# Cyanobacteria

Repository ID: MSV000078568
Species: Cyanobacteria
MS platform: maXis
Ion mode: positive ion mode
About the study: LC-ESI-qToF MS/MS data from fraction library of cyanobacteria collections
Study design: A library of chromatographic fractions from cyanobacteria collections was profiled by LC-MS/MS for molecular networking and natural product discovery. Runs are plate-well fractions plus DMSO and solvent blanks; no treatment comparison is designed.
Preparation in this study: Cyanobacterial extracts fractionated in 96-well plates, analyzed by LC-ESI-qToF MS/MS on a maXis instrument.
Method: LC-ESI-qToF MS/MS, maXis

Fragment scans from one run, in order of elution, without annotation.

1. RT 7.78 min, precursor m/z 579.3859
133.0891	8
146.1256	8
184.9005	9
223.1374	9
226.9516	13
249.0048	7
274.1640	8
291.1915	7
306.8997	8
311.2691	7
374.2419	10
377.2811	6
401.2727	7
403.8164	6
422.8127	7
444.8822	7
465.7977	7
470.3146	10
531.7707	8
549.8678	9
553.3362	9
568.3342	9
568.7328	7
570.3097	7
575.3983	17
576.4180	23
577.3209	17
579.3817	100

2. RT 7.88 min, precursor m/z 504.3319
144.0733	5
152.9424	6
189.0942	5
198.2255	6
234.1088	5
237.0108	5
240.9244	5
254.1440	8
308.2285	7
315.1189	5
360.8870	5
363.9447	6
368.9663	7
370.8765	6
391.9107	7
415.7905	10
417.2610	5
437.2287	5
440.1510	5
460.6742	7
477.0634	5
481.2021	5
493.8335	9
501.8475	5
502.0794	5
502.2835	5
502.5210	5
504.3249	100

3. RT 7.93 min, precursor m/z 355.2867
99.0644	6
113.0842	7
117.0573	7
130.0753	6
136.1254	7
141.1615	7
212.2026	7
220.9377	7
233.1320	6
241.9075	6
276.9322	6
277.1393	6
288.9166	7
289.1128	6
295.2809	10
299.0929	7
307.1842	6
310.8438	5
313.2813	5
315.2951	7
327.1303	5
331.3009	17
332.3020	5
336.2971	6
337.3126	5
351.0558	5
353.2984	6
355.2820	100

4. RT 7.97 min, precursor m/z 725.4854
137.8702	9
158.9673	7
185.0866	7
326.8278	9
374.2487	7
374.3031	100
374.3759	10
374.8188	9
375.3036	48
376.2982	7
439.8620	9
555.8004	8
635.2913	11
685.4537	5
699.2986	9
722.4584	10
722.5200	5
723.3798	11
723.4674	6

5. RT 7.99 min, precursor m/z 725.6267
228.9541	4
243.9456	5
256.1848	5
288.1526	6
374.3024	100
375.3081	26
376.3170	9
409.1507	4
430.9170	5
467.2372	4
474.2500	4
495.3761	7
533.2994	5
657.1331	4
678.7936	5
721.4459	6
722.4814	4
723.4344	4

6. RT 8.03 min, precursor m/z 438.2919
135.0870	7
138.1274	9
155.1505	9
183.0386	7
187.0032	8
214.8869	10
226.9452	9
249.1424	10
283.0900	8
286.1658	10
288.7777	8
288.9604	9
313.2837	7
329.6910	8
371.1557	9
377.2156	8
378.7479	8
384.7482	8
400.1961	7
402.2692	8
407.8411	7
411.6806	9
427.3009	10
435.1537	7
435.2227	11
436.1216	10
436.2130	9
438.2862	100

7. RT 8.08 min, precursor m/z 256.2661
107.0811	2
109.0654	2
112.9933	3
127.1121	2
132.9743	2
135.0503	2
141.9921	2
146.0727	2
177.1323	2
178.0899	2
179.1432	2
179.8712	2
183.9569	2
188.0803	2
190.1440	2
207.1795	2
208.2466	2
213.9317	2
231.9335	2
233.0352	2
237.1059	2
241.2675	2
254.2456	2
256.2631	100

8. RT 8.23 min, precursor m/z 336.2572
150.0898	2
152.1052	3
195.0884	2
202.9442	2
209.0199	3
210.1061	2
223.7741	3
224.1278	18
225.1293	2
226.9561	2
235.0905	3
239.0991	3
241.9388	2
249.1996	2
267.1130	4
270.8686	2
279.1097	2
303.3005	2
321.3358	3
328.0490	2
332.3047	2
334.1628	2
334.2803	2
336.2547	100

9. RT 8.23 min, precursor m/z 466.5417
213.1666	72
262.9897	57
327.9017	70
354.1471	100
407.0023	61
419.1986	59
422.6736	64
424.1971	57
424.2715	57
447.2531	75
464.3012	59
464.7716	61

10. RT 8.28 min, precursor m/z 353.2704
125.1316	7
131.0944	8
137.1283	5
147.0871	5
216.9198	5
226.1801	5
240.1218	5
245.2251	5
247.2333	4
249.1649	5
275.1567	5
285.1873	6
286.3178	5
293.2702	5
295.2812	5
303.2622	8
313.2881	7
314.2749	5
314.3032	9
331.3056	11
333.2027	5
333.7115	5
335.2943	10
336.2593	6
336.2901	5
351.2016	5
351.2621	5
353.2657	100

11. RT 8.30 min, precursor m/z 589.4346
186.0331	7
226.9521	9
280.2745	6
303.9003	5
380.4004	5
564.8327	5
586.4349	6
589.4294	100

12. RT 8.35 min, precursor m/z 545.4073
334.3155	6
419.2718	7
449.8580	10
540.0594	9
543.4598	8
545.4009	100

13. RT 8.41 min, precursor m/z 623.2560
317.1250	10
353.2729	8
370.1291	9
420.2290	8
447.2570	8
475.2326	12
477.2295	17
491.2063	22
491.2422	21
492.2118	33
492.2558	11
493.2021	12
493.2698	10
503.2257	10
508.2791	8
520.2479	8
522.2162	12
527.2405	8
533.2581	8
536.2360	28
537.2554	10
549.2045	8
563.2222	12
595.2200	8
603.4399	9
620.4571	10
621.4339	15
623.2469	100

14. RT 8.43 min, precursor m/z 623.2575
216.9344	12
447.2554	8
448.2606	13
465.2218	14
477.2282	55
478.2346	13
491.2036	49
491.4284	8
492.2117	36
493.2147	14
501.2240	30
502.2351	12
503.1946	9
533.2353	8
533.2767	8
536.2429	36
537.2482	13
545.2240	15
548.2164	10
549.0508	8
552.2595	12
562.2504	9
564.2322	21
579.2576	18
595.2581	8
612.8541	8
621.3829	9
623.2504	100

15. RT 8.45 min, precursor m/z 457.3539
151.1508	3
153.1073	4
241.7963	5
260.1184	3
303.1375	5
330.9214	4
334.8687	4
343.1912	3
371.1678	3
373.1260	3
392.8703	3
397.1685	3
400.1530	3
412.8896	3
427.3222	4
433.7936	3
441.3794	3
454.2971	4
454.4286	4
455.3257	2
457.3487	100

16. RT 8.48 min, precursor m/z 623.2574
226.9496	16
311.0126	11
383.0446	12
447.2527	11
452.2121	17
465.2446	11
491.2046	21
491.2564	11
492.2046	22
493.2364	14
494.2494	17
521.2509	19
523.2449	11
523.7783	11
534.2654	13
537.2449	16
538.2616	13
539.8419	11
551.2664	13
565.2549	17
584.8647	12
619.3952	16
619.4434	13
620.4472	17
621.1292	11
621.2491	12
621.3961	21
623.2504	100

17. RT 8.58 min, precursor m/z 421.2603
153.0557	7
169.0365	4
170.0083	6
191.1581	5
220.9415	6
226.9544	7
281.1117	7
288.9268	6
309.1288	6
310.1290	4
338.2282	5
347.3409	4
353.2621	4
374.0495	5
379.2526	6
401.0097	6
417.1718	5
418.3311	4
418.8768	6
419.2570	5
419.3454	4
421.2580	100

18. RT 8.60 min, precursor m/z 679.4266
144.0542	54
158.9619	56
161.1172	62
183.0400	59
226.9530	84
242.9303	75
257.0713	66
263.1283	78
282.1234	60
340.9676	59
379.2793	57
397.0176	72
430.9057	54
441.8853	57
450.7700	60
461.3833	56
477.9286	57
496.3559	63
568.2910	75
603.4612	57
607.3775	62
627.8196	56
634.8760	84
676.8818	63
677.3846	85
677.4291	79
677.4495	100
677.4841	97

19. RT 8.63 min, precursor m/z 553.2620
120.0893	6
226.9528	7
228.9568	7
266.1487	6
271.2614	7
274.0977	6
280.0877	7
293.0962	9
352.9004	7
388.2466	6
399.8222	6
421.2012	6
421.2461	6
450.3304	7
457.7904	7
475.8030	7
488.3621	7
491.3355	8
506.2708	8
516.3292	6
520.7936	9
526.9982	6
549.8250	6
550.4029	6
550.6392	9
551.3502	15
551.4060	11
553.2575	100

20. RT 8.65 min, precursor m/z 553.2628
153.0624	4
184.0809	3
207.1792	3
208.7924	4
226.9525	3
249.1270	4
266.9420	4
327.2025	4
403.2962	3
421.2462	3
439.8792	3
453.2707	3
473.4096	4
486.8459	3
506.9250	5
516.3158	6
517.3322	4
518.8243	3
519.7858	3
538.9910	3
542.8934	3
544.3598	5
546.6795	4
549.8318	4
551.2119	3
551.2962	4
551.4551	3
553.2575	100

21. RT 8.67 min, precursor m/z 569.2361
158.9630	5
226.9512	17
243.1286	2
243.9393	2
288.9280	3
294.9458	3
314.8817	2
362.9277	8
363.8644	3
376.9799	2
410.3048	3
412.2867	2
414.2410	3
430.9222	8
431.1689	2
498.9039	2
524.0050	2
527.0803	3
533.3314	3
553.4336	2
567.2314	3
569.2281	100

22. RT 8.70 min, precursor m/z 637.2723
135.0525	2
159.1151	3
226.9521	13
362.9305	5
377.3176	2
402.3736	3
430.9084	4
434.2497	2
447.2515	2
468.8048	2
477.2268	7
491.2031	9
492.2086	9
502.2271	4
503.2141	5
518.2379	4
536.2430	15
537.2448	4
563.2278	3
564.2271	4
565.2206	3
577.2202	3
579.7593	3
585.0284	3
617.3712	3
629.0820	3
635.3850	5
637.2657	100

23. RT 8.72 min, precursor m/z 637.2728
158.9602	3
226.9512	12
362.9277	5
416.0704	3
430.9141	6
477.2262	4
491.2079	10
492.2113	7
498.9170	4
502.2284	8
519.2352	4
524.2353	3
527.1723	3
534.2471	3
536.2390	21
537.2413	11
538.2454	4
563.2263	8
565.2929	4
606.3954	7
606.8948	7
607.3973	4
610.4374	3
634.4188	5
635.3376	3
635.4092	6
635.4680	5
637.2660	100

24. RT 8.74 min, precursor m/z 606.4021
131.0761	3
210.1146	3
219.1814	5
226.9470	4
335.2242	4
336.2177	4
342.1890	4
363.6637	3
410.2650	3
483.2737	4
490.8507	4
495.2968	4
536.9279	4
581.4955	5
595.9102	3
596.4223	5
596.6343	3
603.3746	4
603.4122	7
603.8987	4
603.9308	5
604.4182	6
606.3935	100

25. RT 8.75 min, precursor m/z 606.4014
134.0851	3
144.0770	3
212.0318	3
226.9500	3
264.9136	3
265.8864	3
288.1968	3
294.9496	3
321.1466	3
335.2151	3
336.2135	3
402.1102	3
483.7902	3
516.2393	3
595.4197	3
595.9054	4
603.4193	7
603.4952	3
603.9092	6
604.4050	4
604.4592	3
604.5258	3
606.3964	100

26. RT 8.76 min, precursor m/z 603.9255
90.9779	26
107.9644	33
158.9720	26
162.0154	33
163.0735	32
177.1243	27
181.9485	29
210.1176	32
243.1104	34
275.1568	27
288.9338	30
295.9965	34
300.2233	29
306.0797	30
344.2465	34
364.7121	27
500.2971	34
542.7547	26
567.8216	29
568.3813	36
570.8657	29
595.3862	27
596.4302	38
597.8553	35
598.4930	34
600.3301	36
602.3677	28
603.9180	100

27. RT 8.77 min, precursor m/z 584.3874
149.1340	2
158.9689	3
177.1144	2
210.1177	2
221.1389	6
222.1426	2
225.2683	3
226.9516	4
241.1254	2
242.9244	2
311.2516	3
313.3243	2
322.2321	2
408.7792	2
425.1653	2
447.9087	2
461.7517	2
472.7914	2
555.8911	2
560.0612	3
573.3928	3
574.4050	4
581.3066	4
581.3733	3
581.4561	3
581.9031	8
582.4044	10
584.3828	100

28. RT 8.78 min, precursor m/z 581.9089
158.9646	43
196.0877	38
199.1206	31
221.1440	30
252.8893	28
285.2112	23
298.1820	28
309.1764	23
317.1681	28
339.8334	32
438.9454	25
461.2662	45
469.3528	26
494.5667	29
499.3452	32
514.6582	25
514.8072	28
514.8524	30
548.3430	30
548.8138	23
551.8954	28
562.4660	24
573.3417	25
574.3907	25
578.3733	27
579.2569	25
579.3718	35
581.9059	100

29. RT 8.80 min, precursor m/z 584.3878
188.1050	2
210.1161	1
214.1527	1
232.1305	1
276.1507	1
301.2242	1
313.0412	1
333.2027	1
388.1999	1
388.2783	1
388.7805	1
446.8754	1
461.2670	1
462.2603	1
492.8989	1
535.4393	1
561.6633	1
569.3098	1
573.3938	1
573.8939	2
574.3905	3
581.3715	1
581.9044	7
582.4031	4
584.3824	100

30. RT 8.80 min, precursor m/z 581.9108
144.0805	58
177.1084	58
223.1551	61
235.1301	85
276.1514	54
309.1936	66
344.7599	61
441.3305	43
447.7875	69
447.9017	54
452.1869	76
466.7773	54
507.8488	75
509.2492	69
521.3755	69
525.2958	72
565.3769	61
573.3987	61
573.8787	70
574.3884	78
579.4335	58
581.9039	100

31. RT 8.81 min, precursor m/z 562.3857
155.0987	67
158.9661	62
169.1956	59
195.1161	58
220.9307	62
234.1423	58
243.1540	88
255.1412	59
265.1598	55
300.2267	68
305.1403	58
306.9299	61
308.8822	56
359.2365	55
362.9286	85
364.2826	67
424.8981	73
439.2577	68
450.2843	65
465.2821	73
488.8640	58
515.3352	77
551.3760	53
559.3715	100
559.8784	62
560.3961	45
560.6967	73

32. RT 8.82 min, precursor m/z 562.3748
133.0828	2
166.0863	1
174.0542	1
177.1127	1
199.1318	1
221.1336	3
226.9536	2
249.1206	1
254.1405	1
288.9194	2
298.1711	1
322.2422	2
430.9130	3
439.7572	2
440.7854	1
450.2804	1
451.2854	1
466.5361	1
537.9609	1
551.3740	6
551.8809	2
552.6136	1
559.3789	5
559.4138	3
559.8936	8
560.3877	6
560.7795	1
562.3683	100

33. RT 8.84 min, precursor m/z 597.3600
151.1481	7
189.0557	8
195.0964	8
210.1087	9
226.9468	6
288.9273	5
294.9390	6
301.8979	6
331.1716	7
339.2789	6
363.9329	7
411.8707	8
551.2914	6
562.3668	100
562.7217	5
562.8719	38
563.3726	25
563.8796	7
564.8885	8
594.3829	6
594.8680	6
595.3961	4

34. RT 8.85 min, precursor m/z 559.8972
220.9365	16
221.9372	16
232.1330	23
247.2453	22
262.9051	23
270.3177	18
274.8359	17
276.1536	16
298.1673	18
334.8497	19
366.2598	34
415.2944	16
424.8993	13
439.2496	35
512.8835	23
540.7660	18
549.6049	16
551.3759	30
551.8829	17
552.3753	20
552.6654	17
553.6110	22
559.8888	100

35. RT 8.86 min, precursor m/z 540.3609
158.9587	3
183.2363	3
185.8834	3
199.1171	3
221.1384	8
232.1269	4
248.0314	3
265.1786	4
268.9712	3
276.1574	3
285.3043	3
289.1734	3
311.1945	4
361.2000	4
404.9122	5
417.2477	4
417.7235	4
443.2243	3
463.4153	4
486.7441	4
497.3131	4
529.8596	7
537.8570	3
538.3429	6
538.5830	3
540.3568	100

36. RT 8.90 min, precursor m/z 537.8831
144.0741	25
166.0916	12
178.1190	12
188.1055	16
199.1232	14
210.1031	12
225.2710	14
232.0789	12
243.1457	13
254.1466	24
276.1469	12
320.1878	12
332.8503	12
366.2683	12
407.7497	12
417.2351	15
417.7354	12
419.2366	12
439.2497	13
508.9070	13
527.9677	12
529.3644	71
529.8640	45
529.9324	12
534.3805	15
535.7585	16
536.3250	19
537.8781	100

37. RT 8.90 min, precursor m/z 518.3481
98.0686	4
133.0890	6
177.1125	6
226.9510	8
243.1537	7
265.1598	4
309.1830	4
311.0126	5
325.1860	4
337.2110	5
371.1678	4
380.0433	5
385.8544	4
395.7299	5
419.2146	5
426.8532	4
452.7457	5
473.0721	5
493.1950	5
496.3116	5
507.3534	10
507.8498	4
515.3856	35
515.8564	7
516.3245	5
516.3889	8
518.3442	100

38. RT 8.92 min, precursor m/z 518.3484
133.0853	1
155.0741	1
166.0921	1
177.1133	2
188.1031	2
221.1341	1
226.9525	1
246.8707	1
254.1316	1
276.1573	1
288.9207	1
322.2465	1
353.0620	1
395.2285	2
395.7220	1
455.3546	1
507.3514	4
507.8509	4
508.3524	1
508.8790	1
515.3913	3
515.8195	1
515.8687	1
516.3846	3
516.8348	1
518.3435	100

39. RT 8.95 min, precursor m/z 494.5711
102.0655	3
133.0814	4
155.0976	4
177.1114	5
178.1194	2
188.1079	2
199.1259	2
221.1414	3
225.2656	3
226.9546	6
226.9835	2
232.1305	2
276.1520	2
283.1787	2
288.9210	7
288.9987	2
313.8700	2
321.1438	3
350.4046	3
353.2307	2
361.1827	2
362.9226	3
380.8556	2
383.8601	2
398.8411	2
485.3423	3
492.7402	4
494.5663	100

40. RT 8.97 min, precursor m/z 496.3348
142.0903	1
155.1087	1
158.9634	1
188.1076	1
210.1101	1
221.1369	1
226.9523	2
254.1413	1
265.1633	1
276.1524	1
292.9366	1
322.2414	1
351.2243	1
362.9287	1
373.2123	1
373.7069	1
424.9001	1
437.2249	1
473.2285	1
485.3347	3
485.8437	3
486.3439	1
493.3100	1
493.8511	2
494.3512	2
494.5657	36
494.6994	1
496.3299	100

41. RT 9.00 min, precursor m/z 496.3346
158.9630	1
166.0925	1
177.1135	1
210.1160	1
221.1358	1
226.9540	3
232.1276	2
254.1490	1
288.9211	1
294.9376	1
298.1574	1
344.2524	1
362.9250	2
373.2080	4
373.7148	2
377.2197	1
388.7788	1
401.3878	1
481.2607	1
485.3374	2
485.8469	1
491.6532	1
493.8373	1
494.1277	1
494.3585	1
494.5660	29
496.3292	100

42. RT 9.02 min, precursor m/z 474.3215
149.0583	1
169.1991	1
177.1162	1
225.2557	1
226.9453	1
254.1379	1
255.1471	1
268.9667	1
276.1575	1
313.3013	1
329.1816	1
351.1997	1
351.7037	1
362.2146	1
392.9902	1
425.4227	1
426.1414	1
437.2861	1
463.2240	1
463.3235	3
463.8228	1
464.3243	1
464.3543	1
471.3148	1
471.3611	5
471.8386	1
472.3653	2
474.3169	100

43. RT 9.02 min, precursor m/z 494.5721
153.0701	78
181.1570	71
197.0220	64
220.9362	65
226.9522	73
252.8664	78
254.1318	73
270.3137	73
276.1575	65
288.9183	47
356.9083	55
372.1993	100
389.1369	78
396.3947	95
462.2680	78
463.8270	87
477.8495	71
485.3446	75
492.4386	69

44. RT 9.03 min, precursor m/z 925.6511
198.9599	5
226.9515	5
236.9613	5
242.9252	5
296.2870	5
311.2683	6
357.9770	6
430.9083	6
437.3277	5
510.5831	6
553.2670	3
592.8376	6
740.8430	7
748.3190	7
921.6993	5
922.0135	47
923.0045	15
923.2045	6
923.7186	5
924.0056	5
925.6400	100

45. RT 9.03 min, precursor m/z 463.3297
144.0778	85
166.0887	97
177.1133	60
188.1016	80
207.1016	68
210.1085	57
240.9208	54
242.2944	78
254.1371	65
294.9442	55
333.1839	58
340.2149	100
351.1982	83
364.3161	65
367.8806	57
377.2172	49
422.2430	55
429.9049	66
437.2336	51
438.1105	58
443.3251	78

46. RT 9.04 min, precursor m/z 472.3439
144.0778	34
166.0875	38
173.1205	33
188.0987	34
210.1160	82
226.9616	35
233.1956	40
278.2053	44
300.2469	38
318.7109	32
322.2455	34
351.1970	41
410.2603	32
415.2541	37
419.2138	39
457.3131	32
463.3241	100
470.4157	32

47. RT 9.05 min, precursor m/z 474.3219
122.0558	1
144.0767	1
166.0861	1
177.1160	1
200.1605	1
210.1093	1
233.1865	1
254.1403	1
263.1236	1
276.1574	1
344.2606	1
351.1990	2
351.7054	1
427.2267	1
463.3214	3
463.8215	1
464.3243	1
469.1875	1
471.3251	2
471.3606	4
471.7842	1
471.8372	1
472.3678	3
474.3161	100

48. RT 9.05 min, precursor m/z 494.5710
205.2069	6
242.2804	2
250.1046	5
270.3168	3
271.3153	5
288.9222	5
307.1008	3
346.8245	4
357.8941	4
381.2114	4
389.8164	3
452.1944	4
461.8102	6
464.5216	6
468.7220	4
485.3533	4
485.8445	4
492.1257	3
492.4385	4
492.5688	6
494.5657	100

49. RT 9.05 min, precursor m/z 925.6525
226.9528	5
265.1334	5
288.9231	5
295.7699	5
301.2090	6
311.8972	6
393.2979	6
437.1793	6
454.1562	5
528.0948	5
579.4333	5
709.4086	7
729.9487	7
810.7219	5
839.7519	4
922.0005	39
923.0142	8
923.6338	6
923.9955	4
925.6400	100

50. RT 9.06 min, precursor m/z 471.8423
205.9403	42
210.1142	44
232.1282	51
361.1774	38
421.2415	47
432.0700	40
463.3246	96
463.8298	84
468.5428	100
469.3115	44

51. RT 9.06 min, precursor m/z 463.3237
144.0201	75
214.8694	94
219.1736	72
313.2043	58
322.7494	68
332.7589	100
351.1971	81
414.4352	89
426.2235	77
460.8483	79
